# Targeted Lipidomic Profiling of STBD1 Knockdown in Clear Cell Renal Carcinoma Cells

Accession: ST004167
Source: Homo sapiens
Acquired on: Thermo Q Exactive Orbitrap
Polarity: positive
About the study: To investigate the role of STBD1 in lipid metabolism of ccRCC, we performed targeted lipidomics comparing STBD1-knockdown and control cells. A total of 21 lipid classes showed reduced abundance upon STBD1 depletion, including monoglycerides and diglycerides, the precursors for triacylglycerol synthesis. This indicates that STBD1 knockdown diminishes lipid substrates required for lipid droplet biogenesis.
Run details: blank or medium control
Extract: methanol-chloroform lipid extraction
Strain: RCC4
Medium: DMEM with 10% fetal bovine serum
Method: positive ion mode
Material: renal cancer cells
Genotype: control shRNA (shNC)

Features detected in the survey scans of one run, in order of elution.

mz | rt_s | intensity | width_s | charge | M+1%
283.1750 | 1012 | 7.2e4 | 43 | - | -
358.3677 | 1012 | 7.1e4 | 14 | - | -
1000.9255 | 1012 | 7.0e4 | 13 | - | -
277.2161 | 1012 | 6.3e4 | 21 | - | -
245.1381 | 1012 | 5.9e4 | 14 | - | -
399.3473 | 1012 | 5.9e4 | 14 | - | -
330.2637 | 1012 | 5.8e4 | 32 | - | -
267.2317 | 1012 | 5.5e4 | 27 | - | -
281.2109 | 1012 | 5.4e4 | 18 | - | -
239.1488 | 1012 | 5.4e4 | 107 | - | -
313.2737 | 1013 | 2.6e5 | 266 | - | -
383.3309 | 1013 | 2.3e5 | 261 | - | -
943.8089 | 1013 | 1.5e5 | 8 | 1 | 65
395.9070 | 1013 | 1.3e5 | 74 | - | -
416.2151 | 1013 | 1.0e5 | 243 | - | -
483.4086 | 1013 | 9.0e4 | 32 | - | -
293.2108 | 1013 | 7.2e4 | 63 | - | -
241.2159 | 1013 | 6.7e4 | 35 | - | -
964.8717 | 1013 | 6.4e4 | 11 | - | -
485.4678 | 1013 | 6.3e4 | 16 | - | -
644.4948 | 1013 | 5.5e4 | 79 | - | -
919.8065 | 1013 | 5.2e4 | 21 | - | -
512.5041 | 1013 | 5.0e4 | 14 | - | -
327.2893 | 1013 | 4.5e4 | 24 | - | -
372.3474 | 1013 | 4.1e4 | 217 | - | -
917.7935 | 1015 | 1.7e5 | 10 | - | -
961.8205 | 1015 | 1.2e5 | 10 | - | -
1014.9429 | 1015 | 5.5e4 | 8 | - | -
246.2427 | 1015 | 3.3e4 | 86 | - | -
430.9141 | 1017 | 3.1e4 | 32 | - | -
270.3155 | 1017 | 2.6e4 | 88 | - | -
220.9344 | 1017 | 2.5e4 | 40 | - | -
944.8640 | 1018 | 4.0e5 | 6 | 1 | 68
923.8043 | 1018 | 4.0e5 | 6 | 1 | 60
1008.8959 | 1018 | 3.2e5 | 6 | 1 | 83
845.7968 | 1018 | 2.5e5 | 6 | 1 | 58
987.8353 | 1018 | 1.3e5 | 6 | 1 | 60
949.8204 | 1018 | 1.0e5 | 5 | - | -
1013.8508 | 1018 | 6.8e4 | 6 | 1 | 93
565.5200 | 1018 | 5.9e4 | 6 | - | -
352.8976 | 1018 | 5.8e4 | 63 | - | -
255.1588 | 1018 | 3.0e4 | 39 | - | -
325.2371 | 1018 | 1.9e4 | 8 | - | -
871.7733 | 1020 | 4.0e5 | 8 | 1 | 62
888.8382 | 1020 | 3.6e5 | 10 | 1 | 73
591.5716 | 1020 | 3.1e5 | 6 | 1 | 50
878.8543 | 1020 | 1.9e5 | 5 | - | -
894.8850 | 1020 | 1.5e5 | 5 | - | -
893.7935 | 1020 | 1.4e5 | 8 | 1 | 62
290.2690 | 1020 | 1.3e5 | 214 | - | -
1034.9111 | 1020 | 1.3e5 | 8 | 1 | 78
540.5347 | 1020 | 1.0e5 | 6 | - | -
549.4881 | 1020 | 8.0e4 | 6 | - | -
970.8791 | 1020 | 8.0e4 | 8 | 1 | 64
591.5352 | 1020 | 6.8e4 | 10 | - | -
439.3824 | 1020 | 4.5e4 | 210 | - | -
275.2775 | 1020 | 3.8e4 | 91 | - | -
557.4461 | 1020 | 3.8e4 | 65 | - | -
309.2059 | 1020 | 3.5e4 | 36 | - | -
328.2564 | 1020 | 3.5e4 | 26 | - | -
926.8538 | 1020 | 3.1e4 | 6 | - | -
253.1796 | 1020 | 3.0e4 | 8 | - | -
752.5661 | 1020 | 2.9e4 | 210 | - | -
502.3743 | 1020 | 2.6e4 | 210 | - | -
953.8731 | 1020 | 1.9e4 | 6 | - | -
254.2477 | 1020 | 1.8e4 | 14 | - | -
402.8248 | 1022 | 2.1e4 | 6 | - | -
388.2543 | 1023 | 2.3e4 | 180 | - | -
269.1747 | 1023 | 2.1e4 | 195 | - | -
1016.9585 | 1025 | 2.5e5 | 6 | 1 | 83
974.9110 | 1025 | 2.1e5 | 6 | 1 | 58
1002.9426 | 1025 | 1.9e5 | 6 | 1 | 66
914.8541 | 1025 | 1.2e5 | 10 | 1 | 74
413.2664 | 1025 | 4.1e4 | 39 | - | -
731.7141 | 1025 | 3.2e4 | 60 | - | -
474.2858 | 1025 | 3.1e4 | 39 | - | -
283.2825 | 1025 | 3.0e4 | 28 | - | -
310.2358 | 1025 | 2.5e4 | 13 | - | -
536.1662 | 1025 | 2.3e4 | 185 | - | -
279.1954 | 1025 | 2.1e4 | 52 | - | -
976.9263 | 1026 | 4.3e5 | 6 | 1 | 77
850.8225 | 1026 | 4.0e5 | 6 | 1 | 71
948.8943 | 1026 | 3.9e5 | 6 | 1 | 67
936.8950 | 1026 | 3.6e5 | 10 | 1 | 38
551.5396 | 1026 | 2.6e5 | 6 | 1 | 35
577.5551 | 1026 | 2.4e5 | 6 | 1 | 46
633.5817 | 1026 | 2.3e5 | 6 | - | -
855.7776 | 1026 | 2.3e5 | 6 | 1 | 70
927.7776 | 1026 | 2.2e5 | 6 | - | -
966.8847 | 1026 | 1.9e5 | 6 | 1 | 97
962.9106 | 1026 | 1.8e5 | 6 | - | -
339.3453 | 1026 | 1.6e5 | 243 | - | -
876.8383 | 1026 | 1.5e5 | 6 | 1 | 74
989.8511 | 1026 | 9.9e4 | 8 | 1 | 56
988.9266 | 1026 | 9.8e4 | 8 | - | -
631.5662 | 1026 | 7.5e4 | 6 | - | -
220.2049 | 1026 | 7.4e4 | 8 | - | -
628.4996 | 1026 | 6.9e4 | 43 | - | -
600.4686 | 1026 | 6.5e4 | 248 | - | -
971.8405 | 1026 | 5.8e4 | 6 | - | -
243.1226 | 1026 | 5.5e4 | 27 | - | -
480.3089 | 1026 | 5.4e4 | 6 | - | -
380.3370 | 1026 | 4.9e4 | 6 | - | -
209.1537 | 1026 | 4.4e4 | 221 | - | -
299.2218 | 1026 | 4.2e4 | 152 | - | -
297.2059 | 1026 | 3.4e4 | 23 | - | -
497.4243 | 1026 | 3.4e4 | 60 | - | -
264.1957 | 1026 | 3.3e4 | 43 | - | -
233.1534 | 1026 | 3.1e4 | 36 | - | -
325.2736 | 1026 | 2.9e4 | 28 | - | -
292.2269 | 1026 | 2.8e4 | 31 | - | -
280.2636 | 1026 | 2.8e4 | 210 | - | -
251.1641 | 1026 | 2.7e4 | 66 | - | -
488.8727 | 1026 | 2.7e4 | 37 | - | -
906.2608 | 1026 | 2.6e4 | 10 | - | -
761.5886 | 1026 | 2.4e4 | 58 | - | -
690.5061 | 1026 | 2.3e4 | 27 | - | -
210.0794 | 1026 | 2.3e4 | 18 | - | -
945.8246 | 1028 | 1.9e5 | 8 | 1 | 64
824.8069 | 1028 | 1.7e5 | 10 | 1 | 66
1010.9106 | 1028 | 1.5e5 | 10 | 1 | 81
859.9325 | 1028 | 1.4e5 | 8 | - | -
829.7621 | 1028 | 1.2e5 | 6 | - | -
392.2879 | 1028 | 5.7e4 | 206 | - | -
228.1958 | 1028 | 5.1e4 | 242 | - | -
552.6080 | 1028 | 5.1e4 | 6 | - | -
1015.8663 | 1028 | 5.0e4 | 10 | - | -
342.3085 | 1028 | 4.1e4 | 16 | - | -
249.1847 | 1028 | 3.6e4 | 26 | - | -
336.3261 | 1028 | 3.6e4 | 185 | - | -
252.2322 | 1028 | 3.2e4 | 218 | - | -
432.2385 | 1028 | 3.2e4 | 195 | - | -
211.1327 | 1028 | 3.2e4 | 26 | - | -
310.3105 | 1028 | 2.4e4 | 159 | - | -
685.4365 | 1028 | 2.2e4 | 40 | - | -
272.2583 | 1028 | 2.0e4 | 104 | - | -
271.1903 | 1030 | 2.3e4 | 223 | - | -
972.8956 | 1031 | 2.5e5 | 6 | 1 | 80
925.8194 | 1031 | 1.4e5 | 8 | 1 | 71
1036.9262 | 1031 | 1.3e5 | 10 | 1 | 75
951.8361 | 1031 | 1.3e5 | 5 | - | -
1062.9435 | 1031 | 7.1e4 | 6 | - | -
666.5073 | 1031 | 2.7e4 | 60 | - | -
577.5195 | 1033 | 3.8e5 | 8 | 1 | 45
948.9326 | 1033 | 3.0e5 | 5 | 1 | 73
617.5872 | 1033 | 1.9e5 | 6 | 1 | 51
916.8699 | 1033 | 1.5e5 | 8 | 1 | 74
619.6024 | 1033 | 9.9e4 | 5 | - | -
751.5626 | 1033 | 9.2e4 | 245 | - | -
987.0432 | 1033 | 6.8e4 | 27 | 1 | 94
921.8248 | 1033 | 3.8e4 | 6 | - | -
477.3803 | 1033 | 2.8e4 | 221 | - | -
537.5803 | 1033 | 2.7e4 | 13 | - | -
681.4845 | 1033 | 2.4e4 | 93 | - | -
298.2742 | 1033 | 2.4e4 | 131 | - | -
417.2179 | 1033 | 2.2e4 | 101 | - | -
551.5038 | 1034 | 3.1e5 | 6 | 1 | 37
285.2425 | 1034 | 4.6e4 | 221 | - | -
753.6138 | 1034 | 4.4e4 | 71 | - | -
624.6293 | 1034 | 3.2e4 | 96 | - | -
344.2281 | 1034 | 3.1e4 | 47 | - | -
262.2529 | 1034 | 2.6e4 | 100 | - | -
211.1693 | 1034 | 2.5e4 | 98 | - | -
562.4028 | 1034 | 2.3e4 | 195 | - | -
221.1900 | 1034 | 2.1e4 | 197 | - | -
307.1904 | 1034 | 2.1e4 | 158 | - | -
577.4215 | 1034 | 2.0e4 | 19 | - | -
279.0935 | 1034 | 1.9e4 | 15 | - | -
475.2983 | 1034 | 1.8e4 | 141 | - | -
1056.9889 | 1036 | 6.1e4 | 10 | - | -
943.8895 | 1036 | 4.4e4 | 10 | - | -
253.1798 | 1036 | 2.5e4 | 177 | - | -
371.2430 | 1036 | 2.5e4 | 34 | - | -
494.0254 | 1038 | 4.0e5 | 32 | 2 | 74
991.8673 | 1038 | 3.6e5 | 6 | 1 | 63
1012.9268 | 1038 | 2.6e5 | 8 | 1 | 98
1044.9899 | 1038 | 2.4e5 | 5 | 1 | 74
1018.9739 | 1038 | 2.1e5 | 5 | 1 | 69
1004.9574 | 1038 | 1.5e5 | 6 | 1 | 68
661.6134 | 1038 | 1.4e5 | 5 | - | -
1030.9740 | 1038 | 1.4e5 | 6 | 1 | 69
1002.9421 | 1038 | 1.2e5 | 10 | 1 | 67
977.9295 | 1038 | 8.6e4 | 11 | - | -
968.9020 | 1038 | 8.5e4 | 8 | - | -
1017.8824 | 1038 | 4.7e4 | 6 | - | -
318.3005 | 1038 | 3.8e4 | 190 | - | -
258.2792 | 1038 | 3.7e4 | 216 | - | -
257.1747 | 1038 | 2.6e4 | 61 | - | -
221.1536 | 1038 | 2.6e4 | 70 | - | -
225.1849 | 1038 | 2.3e4 | 221 | - | -
239.1642 | 1038 | 2.2e4 | 197 | - | -
258.0975 | 1038 | 2.2e4 | 10 | - | -
213.1849 | 1038 | 1.7e4 | 198 | - | -
607.5665 | 1039 | 2.3e5 | 7 | 1 | 57
878.8547 | 1039 | 2.2e5 | 7 | 1 | 60
992.9558 | 1039 | 1.9e5 | 10 | - | -
978.9417 | 1039 | 1.4e5 | 10 | - | -
883.8097 | 1039 | 1.3e5 | 7 | - | -
852.8387 | 1039 | 1.3e5 | 7 | 1 | 81
950.9072 | 1039 | 1.1e5 | 10 | 1 | 68
605.5871 | 1039 | 1.0e5 | 7 | - | -
712.7081 | 1039 | 5.8e4 | 5 | 2 | 69
904.8711 | 1039 | 5.4e4 | 7 | 1 | 64
536.5772 | 1039 | 4.0e4 | 84 | - | -
634.5861 | 1039 | 2.3e4 | 10 | - | -
241.1434 | 1039 | 2.1e4 | 130 | - | -
647.4598 | 1039 | 2.0e4 | 13 | - | -
981.2795 | 1039 | 1.8e4 | 18 | - | -
355.2480 | 1039 | 1.8e4 | 189 | - | -
579.5711 | 1041 | 1.3e5 | 7 | 1 | 36
566.6240 | 1041 | 5.1e4 | 11 | - | -
714.7244 | 1041 | 3.3e4 | 15 | 2 | 104
465.4531 | 1041 | 2.3e4 | 61 | - | -
281.1384 | 1041 | 2.2e4 | 49 | - | -
974.9122 | 1043 | 4.4e5 | 8 | 1 | 67
1000.9277 | 1043 | 1.8e5 | 8 | 1 | 74
1064.9590 | 1043 | 7.0e4 | 8 | 1 | 76
918.8861 | 1044 | 2.9e5 | 6 | 1 | 72
369.3518 | 1044 | 1.4e5 | 7 | - | -
922.8797 | 1044 | 1.3e5 | 8 | 1 | 64
580.6399 | 1044 | 1.3e5 | 7 | - | -
944.9026 | 1044 | 6.4e4 | 6 | 1 | 74
1038.9424 | 1044 | 6.0e4 | 10 | 1 | 94
537.5243 | 1046 | 1.1e5 | 6 | - | -
923.8408 | 1046 | 1.0e5 | 6 | - | -
563.5406 | 1046 | 7.8e4 | 8 | - | -
266.1731 | 1046 | 1.9e4 | 16 | - | -
845.9169 | 1047 | 3.0e5 | 10 | 1 | 65
579.5353 | 1047 | 2.3e5 | 6 | - | -
596.5983 | 1047 | 3.5e4 | 35 | - | -
1073.0216 | 1049 | 1.7e5 | 5 | 1 | 74
1019.8985 | 1049 | 1.6e5 | 6 | 1 | 73
1032.9893 | 1049 | 1.3e5 | 6 | 1 | 69
689.6443 | 1049 | 1.3e5 | 5 | - | -
1059.0058 | 1049 | 1.1e5 | 6 | 1 | 69
1040.9569 | 1049 | 7.3e4 | 10 | 1 | 78
1031.9777 | 1049 | 6.1e4 | 5 | - | -
385.3501 | 1049 | 3.5e4 | 184 | - | -
356.3525 | 1049 | 2.1e4 | 86 | - | -
261.2213 | 1049 | 1.9e4 | 195 | - | -
1047.0050 | 1051 | 1.6e5 | 6 | 1 | 77
663.6291 | 1051 | 9.8e4 | 5 | - | -
1006.9710 | 1051 | 7.1e4 | 8 | - | -
906.8862 | 1051 | 5.6e4 | 6 | - | -
578.5229 | 1051 | 4.4e4 | 8 | - | -
1066.9708 | 1051 | 3.1e4 | 18 | - | -
421.3527 | 1051 | 2.7e4 | 43 | - | -
340.3487 | 1051 | 2.0e4 | 189 | - | -
235.1693 | 1051 | 1.8e4 | 190 | - | -
862.8594 | 1052 | 2.0e5 | 5 | - | -
881.8748 | 1052 | 2.4e4 | 8 | - | -
359.3714 | 1052 | 1.9e4 | 44 | - | -
620.6136 | 1054 | 2.6e5 | 6 | - | -
1002.9436 | 1054 | 2.5e5 | 6 | 1 | 73
1028.9594 | 1054 | 5.9e4 | 6 | 1 | 87
976.9280 | 1055 | 3.8e5 | 6 | 1 | 67
946.9176 | 1055 | 2.0e5 | 5 | - | -
950.9125 | 1055 | 1.3e5 | 8 | 1 | 62
594.6556 | 1055 | 1.1e5 | 8 | 1 | 42
774.8073 | 1055 | 5.2e4 | 6 | - | -
1067.9759 | 1055 | 3.3e4 | 8 | 1 | 78
920.9019 | 1057 | 3.9e5 | 6 | 1 | 65
369.3519 | 1057 | 2.3e5 | 6 | 1 | 26
647.6347 | 1057 | 1.5e5 | 6 | - | -
565.5560 | 1057 | 1.1e5 | 6 | - | -
537.5244 | 1057 | 6.9e4 | 6 | - | -
686.6971 | 1057 | 2.1e4 | 11 | - | -
1042.9749 | 1059 | 1.9e5 | 6 | 1 | 84
621.6179 | 1059 | 1.6e5 | 13 | 1 | 43
608.6712 | 1059 | 1.5e5 | 10 | 1 | 48
1087.0378 | 1059 | 2.8e4 | 8 | - | -
995.8990 | 1060 | 3.5e5 | 6 | 1 | 73
1021.9149 | 1060 | 1.7e5 | 6 | 1 | 58
1075.0370 | 1060 | 1.0e5 | 5 | - | -
1061.0215 | 1060 | 6.7e4 | 8 | - | -
202.1075 | 1060 | 1.9e4 | 30 | - | -
654.6779 | 1062 | 1.9e4 | 11 | 2 | 79
890.8912 | 1063 | 2.6e5 | 6 | 1 | 70
1030.9751 | 1063 | 6.5e4 | 6 | 1 | 68
1004.9591 | 1065 | 1.5e5 | 6 | 1 | 65
578.6301 | 1065 | 8.5e4 | 6 | 2 | 94
1156.2531 | 1065 | 4.3e4 | 6 | 1 | 88
978.9434 | 1067 | 1.0e5 | 5 | 1 | 57
565.5558 | 1067 | 6.7e4 | 8 | 1 | 45
1044.9903 | 1068 | 2.2e5 | 10 | 1 | 75
622.6869 | 1068 | 1.1e5 | 8 | 1 | 42
537.5244 | 1068 | 6.8e4 | 8 | - | -
1071.0058 | 1068 | 6.3e4 | 6 | 1 | 78
628.1507 | 1068 | 2.3e4 | 11 | - | -
369.3519 | 1071 | 2.8e5 | 8 | 1 | 29
636.7025 | 1075 | 9.0e4 | 10 | 1 | 40
976.9643 | 1076 | 1.0e5 | 7 | - | -
1073.0216 | 1076 | 7.8e4 | 10 | 1 | 78
650.7183 | 1078 | 2.0e5 | 7 | 1 | 40
1047.0051 | 1078 | 1.2e5 | 10 | - | -
1049.0137 | 1078 | 4.3e4 | 10 | - | -
1020.9893 | 1080 | 1.2e5 | 8 | - | -
599.6354 | 1081 | 1.2e5 | 7 | 2 | 81
1198.2639 | 1081 | 4.0e4 | 7 | 1 | 115
369.3519 | 1083 | 4.2e5 | 7 | - | -
664.7337 | 1085 | 1.1e5 | 8 | 1 | 51
678.7496 | 1090 | 1.4e5 | 8 | 1 | 61
692.7653 | 1090 | 1.2e5 | 8 | 1 | 49
706.7806 | 1095 | 4.5e4 | 12 | 1 | 52
341.7985 | 1098 | 2.1e4 | 148 | - | -
591.6378 | 1100 | 1.5e5 | 7 | 2 | 92
720.7963 | 1100 | 1.0e5 | 7 | 1 | 55
734.8120 | 1100 | 6.2e4 | 8 | 1 | 52
748.8275 | 1104 | 3.2e4 | 8 | 1 | 40
599.6325 | 1104 | 3.1e4 | 10 | - | -
980.2785 | 1104 | 1.8e4 | 169 | - | -
762.8435 | 1108 | 5.9e4 | 7 | 1 | 51
283.8398 | 1108 | 3.6e4 | 180 | - | -
776.8591 | 1108 | 3.0e4 | 10 | 1 | 56
311.1265 | 1111 | 2.1e4 | 187 | - | -
241.2219 | 1113 | 3.6e4 | 171 | - | -
217.1070 | 1113 | 2.7e4 | 193 | - | -
419.3158 | 1116 | 2.8e4 | 193 | 2 | 39
432.6942 | 1116 | 2.0e4 | 161 | - | -
321.3153 | 1116 | 1.7e4 | 182 | - | -
239.2248 | 1118 | 9.1e4 | 200 | - | -
258.8179 | 1118 | 3.7e4 | 164 | - | -
513.4196 | 1118 | 2.8e4 | 206 | - | -
469.4051 | 1118 | 2.6e4 | 153 | - | -
314.7794 | 1118 | 2.2e4 | 171 | - | -
818.9059 | 1118 | 1.9e4 | 7 | 1 | 55
430.6971 | 1119 | 2.3e4 | 138 | - | -
401.7544 | 1121 | 1.8e4 | 142 | - | -
256.8207 | 1123 | 7.3e4 | 171 | - | -
399.7572 | 1123 | 2.3e4 | 169 | - | -
281.1747 | 1128 | 1.7e4 | 195 | - | -
254.8237 | 1129 | 5.8e4 | 172 | - | -
372.7382 | 1129 | 2.5e4 | 168 | - | -
374.7352 | 1129 | 2.0e4 | 152 | - | -
577.4220 | 1129 | 1.9e4 | 122 | - | -
455.3883 | 1129 | 1.9e4 | 192 | - | -
223.8840 | 1134 | 1.9e4 | 174 | - | -
615.4876 | 1138 | 3.2e4 | 210 | - | -
457.7161 | 1139 | 2.2e4 | 138 | - | -
207.1745 | 1141 | 2.2e4 | 195 | - | -
281.8427 | 1143 | 3.4e4 | 179 | - | -
225.2092 | 1143 | 3.3e4 | 189 | - | -
207.1381 | 1156 | 1.8e4 | 185 | - | -
428.3851 | 1157 | 4.1e4 | 211 | - | -
442.4008 | 1157 | 3.7e4 | 130 | - | -
672.5257 | 1159 | 2.4e4 | 205 | - | -
425.3662 | 1159 | 2.0e4 | 185 | - | -
576.4186 | 1162 | 4.3e4 | 211 | - | -
443.4212 | 1162 | 1.8e4 | 179 | - | -
718.7680 | 1164 | 1.0e5 | 7 | 2 | 93
1436.5291 | 1164 | 4.3e4 | 8 | 1 | 117
217.0448 | 1166 | 2.2e4 | 195 | - | -
628.5521 | 1170 | 1.7e4 | 161 | - | -
382.7670 | 1177 | 2.0e4 | 133 | - | -
354.2703 | 1187 | 1.8e4 | 109 | - | -
264.8525 | 1194 | 2.8e4 | 182 | - | -
381.2977 | 1195 | 1.2e5 | 180 | - | -
291.8716 | 1195 | 2.0e4 | 176 | - | -
228.1050 | 1200 | 1.9e5 | 156 | - | -
688.5213 | 1202 | 2.0e4 | 197 | - | -
266.8496 | 1205 | 3.2e4 | 197 | - | -
353.2666 | 1207 | 8.9e4 | 172 | - | -
229.1085 | 1208 | 2.5e4 | 186 | - | -
659.5139 | 1208 | 2.2e4 | 189 | - | -
400.8275 | 1212 | 3.6e4 | 72 | - | -
390.7987 | 1212 | 2.5e4 | 57 | - | -
310.2359 | 1212 | 2.3e4 | 82 | - | -
546.4009 | 1212 | 2.0e4 | 198 | - | -
460.7832 | 1212 | 1.7e4 | 54 | - | -
413.2665 | 1213 | 5.6e4 | 87 | - | -
208.8910 | 1213 | 3.3e4 | 211 | - | -
392.7956 | 1213 | 3.1e4 | 92 | - | -
327.2016 | 1213 | 2.1e4 | 143 | - | -
334.8371 | 1213 | 2.1e4 | 36 | - | -
407.3331 | 1215 | 4.6e4 | 95 | - | -
685.4364 | 1215 | 4.1e4 | 84 | - | -
382.3013 | 1215 | 3.1e4 | 94 | - | -
470.8123 | 1215 | 1.9e4 | 36 | - | -
634.4531 | 1215 | 1.8e4 | 66 | - | -
489.3046 | 1215 | 1.8e4 | 160 | - | -
527.4354 | 1217 | 5.6e4 | 251 | - | -
335.9783 | 1217 | 2.9e4 | 18 | - | -
350.2667 | 1217 | 2.7e4 | 70 | - | -
469.3919 | 1217 | 2.1e4 | 80 | - | -
324.0770 | 1218 | 2.6e4 | 26 | - | -
352.9103 | 1218 | 1.9e4 | 16 | - | -
294.9518 | 1220 | 4.3e5 | 21 | - | -
272.9697 | 1220 | 1.2e5 | 19 | - | -
206.8940 | 1220 | 4.9e4 | 213 | - | -
335.8689 | 1220 | 1.9e4 | 155 | - | -
262.0503 | 1220 | 1.9e4 | 130 | - | -
736.5435 | 1220 | 1.9e4 | 182 | - | -
250.9878 | 1221 | 1.9e5 | 21 | - | -
459.2493 | 1221 | 4.4e4 | 123 | - | -
265.0035 | 1221 | 3.7e4 | 21 | - | -
467.2450 | 1221 | 3.2e4 | 23 | - | -
274.8812 | 1221 | 2.0e4 | 108 | - | -
210.0796 | 1221 | 1.9e4 | 26 | - | -
338.0926 | 1223 | 3.5e5 | 24 | 1 | 7
473.2652 | 1223 | 1.7e5 | 117 | 1 | 35
